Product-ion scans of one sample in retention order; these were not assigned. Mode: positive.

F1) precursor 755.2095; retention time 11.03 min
# >50%
755.2086
# 4-15%
706.5063, 706.8450
# <4%
117.0943, 123.0458, 157.1263, 175.1393, 181.0882, 193.0893, 197.0851, 209.0853, 233.1830, 380.2624, 395.2641, 419.2776, 424.2886, 438.3038, 447.3113, 453.3119, 467.3228, 482.3302, 496.3448, 511.3568, 525.3642, 540.3765, 621.4409, 706.1727, 707.1736, 707.5093, 737.5294, 753.5233

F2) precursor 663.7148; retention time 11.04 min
# >50%
663.7117
# 15-50%
495.2824
# 4-15%
123.0466, 137.0630, 181.0900, 193.0885, 195.1057, 197.0847, 209.0831, 211.1017, 251.1342, 255.1306, 271.1247, 323.1557, 329.1717, 341.1674, 343.1851, 369.2016, 439.2206, 496.2896, 496.3545, 551.3474, 552.3497, 607.4103, 608.4194
# <4%
223.1013, 267.1261, 269.1438, 283.1260, 291.1651, 307.1624, 311.1575, 345.1598, 357.1620, 661.3331, 661.4904

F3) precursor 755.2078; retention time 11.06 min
# >50%
755.2072
# <4%
117.0941, 123.0465, 137.0605, 175.1381, 197.0841, 255.1302, 380.2577, 389.2652, 409.2798, 419.2799, 424.2858, 438.3040, 447.3094, 453.3092, 467.3206, 482.3333, 496.3492, 505.3517, 511.3543, 540.3759, 563.3935, 569.3997, 621.4399, 706.1733, 706.5060, 706.8409, 707.1784, 707.5121, 737.5270

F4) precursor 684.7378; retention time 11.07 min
# >50%
684.7360
# 4-15%
123.0458, 137.0610, 181.0901, 195.1049, 197.0847, 209.0862, 211.1011, 237.1173, 251.1335, 255.1284, 311.1595, 329.1727, 381.2013, 387.2134
# <4%
183.0682, 193.0886, 221.1206, 223.1026, 253.1129, 267.1302, 271.1239, 313.1736, 323.1595, 325.1738, 339.1557, 341.1693, 367.1860, 369.2035, 385.1972, 467.3197

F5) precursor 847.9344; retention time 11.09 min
# >50%
847.9346
# <4%
99.0846, 117.0946, 123.0460, 137.0626, 157.1284, 175.1363, 181.0882, 193.0885, 195.1049, 197.0855, 209.0838, 237.1173, 255.1295, 387.2151, 389.2562, 409.2815, 443.2429, 467.3237, 467.8298, 496.3477, 679.4784, 795.5646, 799.2353, 844.2875, 844.6200, 845.4893, 845.5958, 845.8455, 846.0901, 846.3494

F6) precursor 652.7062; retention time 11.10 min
# >50%
652.7048
# 15-50%
123.0458
# 4-15%
137.0609, 177.0935, 181.0895, 193.0912, 195.1032, 197.0845, 207.1085, 209.0861, 211.0990, 221.1210, 223.1012, 235.1388, 237.1199, 253.1150, 255.1292, 267.1291, 283.1207, 295.1637, 309.1386, 311.1562, 313.1725, 329.1701, 337.1679, 341.1691, 345.1614, 349.2094, 365.2066
# <4%
249.1169, 256.1326, 285.1400, 293.1756, 349.1772, 353.1691, 369.1992

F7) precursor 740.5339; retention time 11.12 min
# >50%
740.5310
# <4%
99.0839, 108.0889, 117.0946, 123.0464, 137.0614, 175.1385, 181.0917, 195.1048, 197.0840, 209.0872, 211.1018, 253.1145, 255.1277, 295.1612, 380.2568, 389.2654, 431.2921, 438.3032, 447.3127, 460.3192, 467.3239, 489.3395, 496.3487, 505.3545, 525.3713, 679.4867, 722.2507, 737.5262

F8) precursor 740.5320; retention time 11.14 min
# >50%
740.5308
# <4%
123.0459, 211.1015, 223.1018, 255.1312, 329.1680, 373.2519, 380.2598, 381.2017, 389.2622, 402.2732, 409.2801, 431.2928, 438.3053, 447.3093, 460.3132, 467.3235, 489.3339, 496.3526, 505.3517, 525.3635, 621.4350, 679.4866, 737.5209, 738.5267

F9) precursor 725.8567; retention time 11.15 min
# >50%
725.8555
# 4-15%
722.2525, 722.5018, 722.7511
# <4%
117.0954, 123.0464, 137.0616, 175.1366, 181.0898, 195.1058, 197.0867, 209.0862, 255.1304, 329.1692, 367.1861, 380.2577, 389.2630, 403.2059, 409.2812, 438.3007, 447.3059, 467.3255, 496.3477, 505.3538, 525.3644, 554.3967, 563.3975, 621.4395, 679.4821, 685.4589, 686.4632, 706.1765, 706.5078, 706.8408, 722.0020, 723.0085

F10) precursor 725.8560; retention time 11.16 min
# >50%
725.8554
# 4-15%
722.2505
# <4%
117.0947, 123.0447, 181.0922, 197.0874, 233.1806, 237.1179, 255.1294, 329.1693, 351.2364, 380.2590, 380.7625, 389.2654, 409.2803, 438.3058, 438.8044, 447.3087, 467.3241, 467.8280, 496.3508, 496.8497, 505.3516, 525.3706, 554.3905, 563.3948, 621.4392, 679.4818, 685.4603, 686.4677, 706.1742, 706.5065, 722.5035, 722.7522, 723.0043, 723.2527

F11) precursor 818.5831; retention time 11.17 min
# >50%
818.5832
# <4%
123.0455, 175.1384, 181.0896, 193.0905, 197.0840, 233.1826, 461.3032, 496.3440, 770.2131, 795.5715

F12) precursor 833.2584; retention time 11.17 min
# >50%
833.2593
# <4%
99.0852, 117.0953, 123.0463, 157.1261, 197.0853, 233.1837, 237.1179, 351.2367, 380.2585, 409.2809, 409.7839, 438.3034, 438.8055, 447.3105, 467.3261, 467.8281, 496.3479, 496.8506, 525.3705, 525.8704, 541.3619, 554.3925, 554.8902, 583.4127, 599.4112, 612.4376, 612.9340, 641.4565, 670.4801, 737.5195, 788.8967, 795.5756, 829.9192, 831.4551, 831.5939

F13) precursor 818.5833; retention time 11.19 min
# >50%
818.5841
# <4%
99.0843, 117.0948, 123.0460, 175.1391, 181.0909, 197.0839, 403.2617, 432.2859, 447.3116, 519.3539, 554.3834, 606.9211, 737.5322

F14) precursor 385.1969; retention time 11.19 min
# >50%
123.0451, 255.1293
# 15-50%
121.0658, 137.0606, 181.0890, 183.0694, 197.0847, 237.1182, 253.1482, 256.1335
# 4-15%
122.0388, 125.0237, 138.0693, 163.0771, 164.0875, 165.0603, 179.0772, 179.1121, 180.0782, 193.0883, 195.1050, 209.0842, 211.1023, 223.1008, 225.0814, 235.1389, 251.1337, 253.1157, 279.1279, 279.1662, 295.1625, 311.1556, 324.1629, 383.2138, 383.2540, 385.1967

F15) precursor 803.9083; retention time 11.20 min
# >50%
803.9070
# <4%
117.0949, 123.0450, 137.0618, 175.1373, 181.0874, 195.1074, 197.0850, 209.0842, 255.1281, 409.2799, 438.3040, 439.2896, 446.3032, 468.3156, 475.3230, 496.3462, 526.3607, 555.3812, 754.8731, 755.2055, 755.5461, 801.5649, 801.8148, 802.0666, 802.3130

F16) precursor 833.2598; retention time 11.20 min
# >50%
833.2598
# <4%
87.0477, 99.0845, 117.0949, 123.0456, 137.0614, 157.1267, 175.1375, 181.0894, 186.1308, 197.0824, 255.1310, 380.2598, 389.2634, 409.2825, 409.7811, 438.3034, 438.8007, 447.3089, 467.3226, 467.8220, 496.3465, 496.8484, 512.3432, 525.3687, 554.3901, 554.8922, 583.4129, 612.4336, 621.4464, 679.4741, 788.8965, 789.2290, 789.5711, 795.5692, 831.6027

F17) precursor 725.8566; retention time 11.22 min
# >50%
725.8558
# <4%
117.0955, 157.1082, 175.1393, 351.2377, 380.2585, 389.2661, 409.2811, 438.3038, 438.8027, 447.3107, 467.3241, 467.8282, 496.3475, 496.8473, 505.3512, 525.3691, 525.8726, 554.3923, 554.8887, 563.3985, 621.4414, 679.4859, 685.4580, 722.2561, 722.5040, 722.7557

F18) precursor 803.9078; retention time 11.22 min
# >50%
803.9074
# <4%
117.0936, 123.0452, 195.1053, 197.0854, 409.2809, 410.2707, 467.3293, 613.4281, 755.2094, 755.5462, 801.5620, 801.8122, 802.0643, 802.3188

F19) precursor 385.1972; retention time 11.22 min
# >50%
123.0457, 255.1314
# 15-50%
121.0667, 125.0269, 137.0631, 179.0743, 181.0890, 183.0701, 195.1063, 197.0865, 225.0780, 237.1209, 385.1973
# 4-15%
113.0648, 138.0679, 163.0781, 165.0550, 165.0930, 177.0947, 179.1087, 197.1188, 209.0848, 211.1022, 221.1224, 223.1019, 235.1357, 251.0948, 251.1337, 253.1131, 253.1512, 269.1546, 295.1635, 311.1575, 311.1985, 383.1837, 383.2192

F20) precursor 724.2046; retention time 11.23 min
# >50%
721.0107, 721.2613, 721.5139
# 15-50%
175.1390, 380.2589, 389.2650, 409.2802, 409.7827, 438.3037, 447.3095, 467.3254, 467.8280, 496.3491, 496.8489, 505.3516, 525.3704, 525.8710, 554.3912, 621.4417, 679.4850, 685.4635, 721.7625, 722.0062, 722.2556, 722.5021
# 4-15%
117.0954, 186.1301, 351.2375, 438.8035, 554.8953, 563.3986, 583.4103, 583.9151

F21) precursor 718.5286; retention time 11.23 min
# >50%
389.2654, 409.2815, 438.3026, 447.3097, 467.3260, 496.3468, 525.3686
# 15-50%
117.0952, 123.0454, 137.0620, 175.1384, 186.1295, 197.0856, 233.1825, 313.2097, 329.1670, 331.2212, 342.2319, 351.2383, 371.2540, 380.2590, 380.7609, 409.7837, 438.8047, 467.8263, 496.8488, 505.3543, 524.3624, 525.8690, 554.3920, 554.8931, 563.3978, 583.4147, 583.9162, 621.4406, 679.4844

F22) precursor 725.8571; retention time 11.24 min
# >50%
725.8568
# <4%
380.2592, 389.2651, 409.2810, 409.7847, 438.3041, 438.8037, 447.3102, 467.3244, 467.8267, 496.3492, 496.8501, 505.3550, 525.3688, 525.8740, 554.3923, 563.3978, 621.4423, 679.4871, 685.4589, 722.2534, 722.5056, 722.7522

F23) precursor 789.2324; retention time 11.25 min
# >50%
789.2326
# <4%
117.0954, 123.0469, 137.0625, 197.0852, 209.0836, 405.2623, 446.2992, 447.3096, 467.3243, 475.3220, 533.3630, 679.4832, 725.5259, 725.8564, 737.5242, 740.1979, 740.5330, 740.8672, 741.2054, 787.3054, 787.5555

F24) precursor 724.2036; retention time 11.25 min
# >50%
721.0115, 721.2618, 721.5140, 721.7643, 722.0094
# 15-50%
380.2593, 389.2637, 409.2828, 409.7840, 438.3034, 438.8054, 447.3099, 467.3250, 467.8275, 496.3501, 496.8491, 505.3521, 525.3708, 554.3898, 621.4406, 679.4840, 685.4605, 722.2530, 722.5067
# 4-15%
117.0948, 123.0462, 175.1393, 313.2113, 525.8731, 554.8947, 563.3942, 583.4109, 720.8423

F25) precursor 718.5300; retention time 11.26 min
# >50%
380.2587, 389.2636, 409.2810, 438.3030, 447.3091, 467.3258, 496.3466, 525.3690
# 15-50%
117.0952, 123.0454, 175.1393, 186.1303, 233.1830, 255.1284, 313.2095, 331.2207, 342.2305, 351.2358, 371.2563, 380.7599, 409.7825, 429.2963, 438.8059, 467.8293, 496.8501, 505.3525, 524.3630, 525.8722, 554.3906, 554.8940, 563.3982, 583.4117, 583.9131, 612.4339, 621.4432, 679.4847

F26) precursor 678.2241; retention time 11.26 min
# >50%
678.2233
# 15-50%
123.0459
# 4-15%
137.0636, 181.0895, 195.1059, 197.0859, 209.0836, 211.1027, 223.1050, 237.1171, 255.1299, 271.1234, 329.1671, 341.1655, 369.2013, 674.4789, 674.7346
# <4%
183.0677, 193.0886, 207.1077, 237.1555, 251.1348, 253.1170, 253.1519, 267.1290, 281.1463, 311.1592, 313.1759, 323.1593, 337.1742, 343.1861, 349.2063, 367.2248, 674.9781, 675.3868, 675.5143

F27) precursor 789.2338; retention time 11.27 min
# >50%
789.2328
# <4%
117.0946, 123.0466, 137.0615, 197.0858, 209.0861, 389.2669, 409.2802, 417.2800, 424.2864, 438.3033, 446.2997, 447.3132, 475.3222, 496.3462, 504.3488, 554.3887, 562.3918, 740.1961, 740.5334, 740.8662, 787.5607

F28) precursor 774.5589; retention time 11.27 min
# >50%
774.5569
# 4-15%
725.5204, 725.8572, 726.1915
# <4%
123.0462, 137.0623, 179.0744, 181.0900, 193.0885, 195.1058, 197.0858, 209.0865, 211.1015, 223.1000, 237.1192, 255.1308, 267.1281, 271.1223, 295.1652, 329.1717, 399.2128, 424.2891, 438.3070, 467.3230, 467.8277, 482.3293, 511.3531, 540.3762, 726.5261, 726.8589, 737.5263, 771.4305, 771.5664

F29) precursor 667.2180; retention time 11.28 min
# >50%
667.2199
# 4-15%
123.0464, 137.0619, 181.0900, 193.0907, 195.1060, 197.0851, 209.0859, 211.1038, 235.1388, 255.1308, 295.1613, 313.1722, 323.1567, 329.1680, 341.1721, 663.7249
# <4%
179.0734, 237.1175, 239.1345, 251.1333, 267.1316, 291.1678, 293.1479, 307.1644, 309.1779, 311.1593, 330.1740, 343.1871, 365.2081, 367.1917, 369.2050, 381.2000, 424.2974, 665.3749, 665.4279

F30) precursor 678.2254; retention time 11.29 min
# >50%
678.2255
# 4-15%
123.0460, 137.0620, 181.0900, 193.0896, 195.1069, 197.0857, 209.0843, 253.1113, 255.1278, 313.1736, 329.1691, 369.2041, 403.2087, 674.7332
# <4%
165.0571, 179.0748, 183.0692, 211.1016, 223.1045, 235.1387, 251.1350, 267.1289, 271.1221, 293.1469, 330.1747, 339.1577, 341.1700, 353.1704, 357.1635, 365.2023, 371.1823, 525.3691, 674.4876, 675.3951, 675.5537

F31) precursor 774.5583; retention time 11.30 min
# >50%
774.5582
# 4-15%
725.5240, 725.8582, 726.1923
# <4%
117.0964, 123.0455, 137.0626, 181.0895, 195.1065, 197.0842, 209.0867, 237.1192, 253.1142, 255.1295, 329.1690, 387.2113, 395.2663, 409.2807, 424.2876, 438.3049, 453.3103, 467.3256, 482.3298, 496.3478, 511.3549, 554.3936, 621.4421, 726.5272, 726.8630, 771.5643

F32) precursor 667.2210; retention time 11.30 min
# >50%
667.2178
# 4-15%
123.0465, 137.0623, 181.0894, 195.1076, 197.0852, 209.0868, 237.1179, 253.1152, 295.1644, 311.1590, 329.1684, 345.1644
# <4%
165.0567, 183.0717, 193.0904, 211.1066, 221.1221, 235.1390, 251.0988, 251.1335, 255.1318, 281.1481, 283.1293, 291.1654, 293.1441, 307.1594, 311.2015, 313.1753, 321.1779, 325.1751, 349.2121, 353.2099, 365.2037, 663.7274, 665.3610

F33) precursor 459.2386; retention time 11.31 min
# >50%
123.0460, 197.0849, 255.1292
# 15-50%
121.0679, 137.0627, 179.0742, 181.0896, 183.0683, 193.0889, 195.1073, 211.1024, 223.1021, 237.1183, 251.1351, 253.1493, 269.1459, 329.1688, 403.2980, 457.2845, 457.3469
# 4-15%
97.0674, 164.0868, 165.0577, 191.0731, 207.1055, 225.0829, 235.1382, 237.1542, 253.1129, 256.1322, 267.1281, 271.1263, 277.1464, 295.1641, 311.1576, 456.3547

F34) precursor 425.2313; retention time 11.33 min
# >50%
123.0456, 181.0903, 237.1181
# 15-50%
121.0672, 137.0627, 163.0777, 165.0558, 177.0984, 179.0749, 179.1106, 183.0718, 193.0906, 195.1071, 209.0872, 221.0831, 221.1228, 223.1013, 235.1017, 235.1380, 251.0998, 251.1337, 255.1280, 267.1288, 277.1498, 279.1670, 293.1502, 295.1657, 365.2063, 423.2153, 423.2512, 425.2293
# 4-15%
123.0860, 194.0979, 253.1127, 335.1941, 365.1725

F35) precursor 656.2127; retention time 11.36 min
# >50%
656.2111
# 15-50%
123.0466
# 4-15%
137.0621, 181.0893, 183.0680, 193.0893, 195.1087, 197.0868, 209.0885, 211.1018, 221.1230, 223.1030, 237.1173, 251.1338, 253.1129, 255.1288, 267.1298, 271.1252, 295.1635, 297.1398, 311.1574, 313.1749, 325.1751, 329.1707, 337.1740, 341.1721, 351.1904, 353.1721, 369.2026, 381.2031, 653.3425
# <4%
207.1030, 307.1658, 365.2073, 367.1859, 431.2968

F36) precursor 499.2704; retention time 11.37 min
# >50%
123.0458, 181.0893
# 15-50%
137.0620, 138.0698, 163.0804, 177.0950, 179.0752, 179.1117, 193.0917, 195.1064, 197.0874, 209.0870, 221.1226, 223.1027, 235.1413, 237.1183, 251.1335, 253.1471, 255.1288, 295.1624, 309.1788, 369.2025, 497.2810, 499.2713
# 4-15%
121.0674, 165.0606, 183.0685, 211.1015, 235.1029, 238.1219, 239.0964, 267.1282, 293.1447, 293.1825, 307.1680, 367.1859

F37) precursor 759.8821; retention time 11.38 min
# >50%
759.8819
# <4%
99.0851, 117.0949, 123.0459, 137.0622, 181.0903, 195.1081, 197.0862, 209.0870, 211.1027, 223.1037, 251.1331, 255.1304, 269.1446, 271.1265, 325.1736, 329.1713, 389.2683, 399.2139, 403.2112, 431.2939, 438.3042, 441.2283, 447.3073, 460.3200, 467.3266, 489.3366, 518.3590, 554.3887, 757.4171, 757.5369, 757.7902, 758.0387, 758.2926

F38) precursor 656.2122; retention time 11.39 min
# >50%
656.2116
# 15-50%
123.0458
# 4-15%
137.0628, 181.0904, 183.0689, 193.0910, 195.1060, 197.0857, 209.0860, 211.1011, 221.1237, 223.1024, 237.1182, 251.1313, 295.1613, 311.1594, 313.1770, 323.1605, 329.1721, 341.1691, 351.1919, 353.1742, 369.2035
# <4%
179.0753, 179.1096, 207.1113, 237.1590, 255.1294, 265.1144, 283.1248, 349.2067, 397.1951, 652.7200, 653.3265, 653.6179, 654.6140

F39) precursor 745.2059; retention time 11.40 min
# >50%
745.2068
# 4-15%
743.0253, 743.2783, 743.5282
# <4%
117.0955, 123.0469, 137.0612, 181.0900, 197.0869, 211.1039, 237.1189, 255.1294, 267.1284, 271.1243, 329.1693, 381.2009, 385.2002, 389.2656, 438.3046, 447.3171, 467.3266, 467.8333, 496.3495, 496.8504, 505.3504, 525.3665, 554.3901, 679.4855, 725.5209, 725.8627, 726.0099, 726.1942, 726.5291, 743.4401, 743.6577

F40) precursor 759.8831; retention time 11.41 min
# >50%
759.8828
# <4%
117.0947, 123.0464, 137.0642, 175.1387, 181.0891, 193.0897, 197.0870, 209.0865, 255.1325, 329.1699, 389.2675, 409.2889, 431.2992, 438.3040, 438.8084, 447.3083, 460.3204, 467.3307, 489.3437, 496.3537, 496.8464, 518.3618, 547.3801, 576.4053, 737.5328, 757.4221, 757.5423, 757.7900, 758.0399, 758.2923

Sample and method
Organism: Mus musculus
Instrument: maXis
Preparation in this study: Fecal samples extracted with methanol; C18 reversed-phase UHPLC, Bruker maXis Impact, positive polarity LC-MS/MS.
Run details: material: feces; method: C18 RP-UHPLC, positive mode, maXis Impact; extract: methanol
Title: SEED Mouse Fecal
